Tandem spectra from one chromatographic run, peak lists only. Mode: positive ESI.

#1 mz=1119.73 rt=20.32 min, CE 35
strong (>30%): 888.35 925.62 1086.95
medium (5-30%): 519.20 805.95 1075.62

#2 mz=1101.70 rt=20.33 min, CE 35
strong (>30%): 665.36
medium (5-30%): 485.33 486.29 607.33 647.30 664.75 891.38 970.54 1043.37 1083.61

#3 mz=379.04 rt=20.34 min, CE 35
strong (>30%): 309.99 310.99

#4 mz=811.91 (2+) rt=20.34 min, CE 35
strong (>30%): 680.23 736.79 737.53
medium (5-30%): 666.24 681.03 722.91 788.34 788.96 794.05 1165.50

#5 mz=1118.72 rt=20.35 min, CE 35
strong (>30%): 588.42 668.22 761.91 894.14 905.31 933.69 951.38 1048.89
medium (5-30%): 374.36

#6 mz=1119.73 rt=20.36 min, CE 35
strong (>30%): 910.74 1076.72 1079.09
medium (5-30%): 666.90 696.02 888.19 938.16 1075.81

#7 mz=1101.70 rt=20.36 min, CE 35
strong (>30%): 665.31
medium (5-30%): 485.24 486.27 607.23 647.22 891.39 892.34 1043.49 1083.62
weak (<5%): 339.23

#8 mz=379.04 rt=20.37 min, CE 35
strong (>30%): 310.02 310.97

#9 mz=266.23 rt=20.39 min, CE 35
strong (>30%): 202.03 237.94
medium (5-30%): 166.19 167.15 174.06 234.66 249.18 250.29 251.08
weak (<5%): 202.95

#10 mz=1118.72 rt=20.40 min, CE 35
strong (>30%): 516.01 1100.31 1103.97
medium (5-30%): 768.79

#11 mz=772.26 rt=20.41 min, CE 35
strong (>30%): 599.36 607.14 608.92 630.64 653.94 655.20 656.00 683.05 736.31 754.10

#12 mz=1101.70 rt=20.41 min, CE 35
strong (>30%): 647.24 665.30 1083.62
medium (5-30%): 339.26 485.31 486.21 607.24 892.40 970.47 1043.45

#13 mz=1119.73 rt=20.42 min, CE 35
strong (>30%): 677.34 958.36 962.62
medium (5-30%): 1075.62

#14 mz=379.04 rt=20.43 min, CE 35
strong (>30%): 310.05 310.97

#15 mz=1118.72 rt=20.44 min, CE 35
strong (>30%): 796.74 922.49 1068.01 1070.42 1118.81

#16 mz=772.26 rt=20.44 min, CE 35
strong (>30%): 395.17 450.39 548.60 579.18 621.82 659.76 691.36 713.34 729.10 741.44

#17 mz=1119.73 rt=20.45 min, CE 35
strong (>30%): 661.16 939.41 1087.20
medium (5-30%): 506.08 649.61 876.61 1075.62

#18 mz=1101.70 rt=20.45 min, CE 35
strong (>30%): 665.25
medium (5-30%): 339.18 485.27 486.32 607.30 647.23 891.49 1043.55 1083.54
weak (<5%): 1073.46

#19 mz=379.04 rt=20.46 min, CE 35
strong (>30%): 310.95
medium (5-30%): 309.99

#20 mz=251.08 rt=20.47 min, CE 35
strong (>30%): 130.09

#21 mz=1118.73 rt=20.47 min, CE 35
strong (>30%): 988.55 1072.39 1086.73 1089.30
medium (5-30%): 738.98

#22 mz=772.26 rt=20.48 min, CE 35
strong (>30%): 537.09 558.45 611.51 641.70 696.38 756.61
medium (5-30%): 399.35 411.19 449.34 473.85

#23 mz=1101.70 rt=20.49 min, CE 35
strong (>30%): 647.30 665.30 1083.53
medium (5-30%): 485.23 486.27 607.33 891.34 892.27 970.49 1043.59

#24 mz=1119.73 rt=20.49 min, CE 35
strong (>30%): 795.47 1024.46 1049.52 1083.53

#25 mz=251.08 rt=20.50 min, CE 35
strong (>30%): 130.09

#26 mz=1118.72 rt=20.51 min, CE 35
strong (>30%): 367.72 612.40 648.69 834.32 957.78 988.39
medium (5-30%): 850.14

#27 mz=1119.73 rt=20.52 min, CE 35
strong (>30%): 1009.53 1101.85

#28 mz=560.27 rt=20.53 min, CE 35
strong (>30%): 501.16
medium (5-30%): 281.16 325.25 381.08 409.14
weak (<5%): 189.11 263.17 391.15

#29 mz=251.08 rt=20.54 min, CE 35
strong (>30%): 130.13
medium (5-30%): 86.18 117.13 134.21 205.15 210.18 223.23 233.13 235.03 243.02

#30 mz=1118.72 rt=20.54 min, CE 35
strong (>30%): 602.24 666.38 789.34
medium (5-30%): 721.02 773.89 916.59

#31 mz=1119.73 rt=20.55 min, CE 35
strong (>30%): 794.36 989.79 1032.13 1053.34 1101.13
medium (5-30%): 795.58 837.80

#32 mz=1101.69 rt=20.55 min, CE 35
strong (>30%): 647.22 665.25 1083.66
medium (5-30%): 339.19 485.30 486.32 607.26 745.28 892.35 1043.35

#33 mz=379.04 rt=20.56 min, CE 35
strong (>30%): 309.91 310.93

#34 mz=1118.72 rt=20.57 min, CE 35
strong (>30%): 556.76 1007.14 1014.89 1062.46 1090.83 1100.29
medium (5-30%): 722.23 949.93 956.11 1091.60

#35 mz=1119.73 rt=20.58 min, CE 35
strong (>30%): 588.14 672.36 787.35 805.42 837.40 858.48 1081.97
medium (5-30%): 877.29 893.34 967.97

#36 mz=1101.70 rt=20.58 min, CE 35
strong (>30%): 647.35 665.32 1083.68
medium (5-30%): 339.13 485.23 607.39 891.32 892.23 970.51 1043.52

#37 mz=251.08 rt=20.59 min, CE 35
strong (>30%): 86.07 130.15 222.81 232.91 235.05
medium (5-30%): 175.08 195.03 205.11 206.98 208.92

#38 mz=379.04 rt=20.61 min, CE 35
strong (>30%): 309.97 310.95

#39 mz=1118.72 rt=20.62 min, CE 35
strong (>30%): 665.34 877.30 925.49 940.32 1016.47 1100.16
medium (5-30%): 758.17

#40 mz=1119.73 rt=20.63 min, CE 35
strong (>30%): 663.92 846.70 1055.27

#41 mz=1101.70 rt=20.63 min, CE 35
strong (>30%): 665.29 1083.60
medium (5-30%): 339.14 485.26 486.26 607.34 647.36 891.35 892.33 1043.41

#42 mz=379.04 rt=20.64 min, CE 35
strong (>30%): 310.97
medium (5-30%): 309.97

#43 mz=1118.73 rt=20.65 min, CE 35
strong (>30%): 894.22 988.17 1075.74 1091.59
medium (5-30%): 671.53 789.03 972.03 1118.39

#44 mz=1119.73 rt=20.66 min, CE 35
strong (>30%): 811.43 906.89 994.97 1062.89 1083.57 1092.05 1092.81 1100.98
medium (5-30%): 657.02 1101.93

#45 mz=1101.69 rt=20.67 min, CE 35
strong (>30%): 647.25 665.21
medium (5-30%): 485.27 486.31 504.24 607.25 891.27 892.29 1043.37 1083.63

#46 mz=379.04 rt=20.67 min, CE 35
strong (>30%): 309.99 310.97

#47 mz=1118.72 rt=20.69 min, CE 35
strong (>30%): 474.38 893.94 914.58 955.63 1029.18

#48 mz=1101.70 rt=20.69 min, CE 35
strong (>30%): 647.23 665.25 1083.54
medium (5-30%): 485.25 486.28 504.28 607.17 891.36 892.42 1043.50

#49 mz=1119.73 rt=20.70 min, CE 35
strong (>30%): 616.54 1008.39 1101.39
medium (5-30%): 623.06 1009.64

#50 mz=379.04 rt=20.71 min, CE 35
strong (>30%): 309.97 310.96

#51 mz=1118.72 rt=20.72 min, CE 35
strong (>30%): 488.49 642.45 731.00 736.72 781.08 893.86 977.46 1027.72 1100.14
medium (5-30%): 1004.70

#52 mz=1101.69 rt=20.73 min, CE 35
strong (>30%): 665.22
medium (5-30%): 339.15 485.34 486.20 607.26 647.38 877.31 891.37 1043.40 1083.68

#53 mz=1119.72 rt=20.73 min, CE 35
strong (>30%): 1017.50 1048.26 1091.26 1120.12
medium (5-30%): 687.74 894.90

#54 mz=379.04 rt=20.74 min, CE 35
strong (>30%): 310.06 310.96

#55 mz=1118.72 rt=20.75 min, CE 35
strong (>30%): 894.11 1030.62 1088.61
medium (5-30%): 423.17

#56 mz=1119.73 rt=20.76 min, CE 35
strong (>30%): 349.16 827.25 895.31 1016.32 1102.83
medium (5-30%): 790.50 894.32 1037.69

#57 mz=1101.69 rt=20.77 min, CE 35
strong (>30%): 665.41 1083.62
medium (5-30%): 485.23 486.16 504.25 607.33 647.29 664.80 892.37 1043.39

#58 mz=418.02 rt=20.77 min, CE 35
strong (>30%): 339.05
medium (5-30%): 289.03

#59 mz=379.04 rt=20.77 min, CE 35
strong (>30%): 309.93 310.91

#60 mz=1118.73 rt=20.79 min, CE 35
strong (>30%): 648.32 731.88 894.16
medium (5-30%): 421.99 551.60 667.41 771.95 1089.99

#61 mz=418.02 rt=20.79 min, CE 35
strong (>30%): 339.05
medium (5-30%): 288.96

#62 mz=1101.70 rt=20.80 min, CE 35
strong (>30%): 665.32
medium (5-30%): 485.39 486.39 607.25 647.30 891.43 892.41 970.49 1043.45 1083.63

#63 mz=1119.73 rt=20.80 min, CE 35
strong (>30%): 780.20 866.89 936.75 962.47 1060.86 1101.44
medium (5-30%): 554.02 602.41 957.30 1020.50

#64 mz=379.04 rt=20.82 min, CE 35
strong (>30%): 310.07 310.95

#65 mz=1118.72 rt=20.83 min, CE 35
strong (>30%): 876.31 894.29 1057.49
medium (5-30%): 794.94 1060.90 1077.49

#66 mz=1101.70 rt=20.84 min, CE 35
strong (>30%): 665.31
medium (5-30%): 485.29 486.28 607.21 647.31 891.31 892.43 988.53 1043.59 1083.49

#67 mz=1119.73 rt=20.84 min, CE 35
strong (>30%): 545.39 837.97 843.39
medium (5-30%): 809.10 982.39

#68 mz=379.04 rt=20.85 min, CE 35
strong (>30%): 310.05 310.98

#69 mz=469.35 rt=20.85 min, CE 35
strong (>30%): 439.41 451.10 459.65
medium (5-30%): 228.81 370.55 387.72 398.23 413.04 436.88 460.40

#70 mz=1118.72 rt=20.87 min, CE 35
strong (>30%): 828.71 1091.23 1100.58
medium (5-30%): 776.56 1026.96

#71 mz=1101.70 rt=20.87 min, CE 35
strong (>30%): 647.29 665.22
medium (5-30%): 339.22 485.28 486.18 607.31 891.40 970.43 1043.37 1083.60

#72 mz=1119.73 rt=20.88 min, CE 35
strong (>30%): 795.78 939.15 988.70 1009.37 1087.35 1091.68 1101.44
medium (5-30%): 909.47 1047.39

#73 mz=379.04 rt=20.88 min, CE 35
strong (>30%): 309.99 311.04

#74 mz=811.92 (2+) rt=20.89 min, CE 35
strong (>30%): 680.28 736.78 737.45
medium (5-30%): 681.08 723.04 788.32 788.96 1066.57 1165.56 1166.58

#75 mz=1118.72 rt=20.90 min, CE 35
strong (>30%): 969.82 1082.25 1100.04
medium (5-30%): 388.18 461.84 749.99

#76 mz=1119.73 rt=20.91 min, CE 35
strong (>30%): 1081.97

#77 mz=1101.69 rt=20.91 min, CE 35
strong (>30%): 665.26
medium (5-30%): 485.23 486.26 607.25 647.35 891.46 892.46 970.52 1043.45 1083.61

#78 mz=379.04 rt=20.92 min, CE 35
strong (>30%): 310.00 311.00

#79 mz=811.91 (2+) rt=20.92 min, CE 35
strong (>30%): 737.00
medium (5-30%): 666.55 680.23 680.99 722.87 737.89 788.57 793.59 1165.56 1166.53

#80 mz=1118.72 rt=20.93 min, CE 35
strong (>30%): 383.63 455.17 471.91 486.50 515.42 734.53 758.18

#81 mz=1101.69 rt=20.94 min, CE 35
strong (>30%): 647.34 665.24
medium (5-30%): 339.28 485.33 486.47 607.29 891.40 970.55 1043.47 1083.69

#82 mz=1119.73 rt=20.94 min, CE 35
strong (>30%): 580.22 926.12
medium (5-30%): 340.15 634.41 831.44 1091.39

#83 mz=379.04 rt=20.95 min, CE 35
strong (>30%): 309.98 311.02

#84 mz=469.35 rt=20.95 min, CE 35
strong (>30%): 304.00 322.35
medium (5-30%): 320.63 344.59 348.09 370.25 394.14 404.62 451.13 459.51

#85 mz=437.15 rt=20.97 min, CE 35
strong (>30%): 308.08

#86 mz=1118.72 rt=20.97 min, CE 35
strong (>30%): 1102.88
medium (5-30%): 607.35 794.20 920.03 1100.61 1103.97

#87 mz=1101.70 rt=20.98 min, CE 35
strong (>30%): 665.29
medium (5-30%): 485.30 486.25 607.28 647.28 891.39 970.40 1043.43 1083.46
weak (<5%): 892.33

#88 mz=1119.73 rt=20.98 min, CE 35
strong (>30%): 780.72 1091.39
medium (5-30%): 371.23 581.04 859.47 877.87 886.34 972.30 1086.74

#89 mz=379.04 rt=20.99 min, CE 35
strong (>30%): 310.01 310.98

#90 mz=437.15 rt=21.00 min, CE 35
strong (>30%): 308.10

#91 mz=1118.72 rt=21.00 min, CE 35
strong (>30%): 339.28 700.19 829.39 1100.91
medium (5-30%): 868.24 893.24 893.87

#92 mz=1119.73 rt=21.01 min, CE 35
strong (>30%): 831.48 895.25 1055.40 1056.95
medium (5-30%): 540.31 893.60 987.61 1004.55 1075.66 1101.31

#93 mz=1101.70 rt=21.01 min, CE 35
strong (>30%): 647.32 665.40 1083.52
medium (5-30%): 485.27 486.27 607.31 664.78 891.53 892.40 1043.47

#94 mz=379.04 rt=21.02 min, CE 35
strong (>30%): 310.14 311.03

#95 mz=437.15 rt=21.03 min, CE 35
strong (>30%): 308.06

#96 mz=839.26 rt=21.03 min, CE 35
strong (>30%): 369.13 471.11
medium (5-30%): 291.20 309.05 351.11 677.03
weak (<5%): 453.07 708.15 803.20 820.77

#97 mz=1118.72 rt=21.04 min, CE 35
strong (>30%): 575.22 893.05 976.66 1027.63 1087.14 1090.63
medium (5-30%): 437.24 894.21 1002.48

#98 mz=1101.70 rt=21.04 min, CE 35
strong (>30%): 665.27
medium (5-30%): 485.29 486.26 607.38 647.32 891.53 970.42 1043.43 1083.70
weak (<5%): 988.46

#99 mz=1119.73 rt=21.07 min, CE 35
strong (>30%): 572.48 683.75 694.95 783.91 810.97 895.07 1075.74 1087.68
medium (5-30%): 518.74 1102.30

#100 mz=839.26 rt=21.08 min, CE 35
strong (>30%): 369.07 471.01
medium (5-30%): 291.19 309.18 351.04
weak (<5%): 676.43 708.58 765.10 788.36 826.08
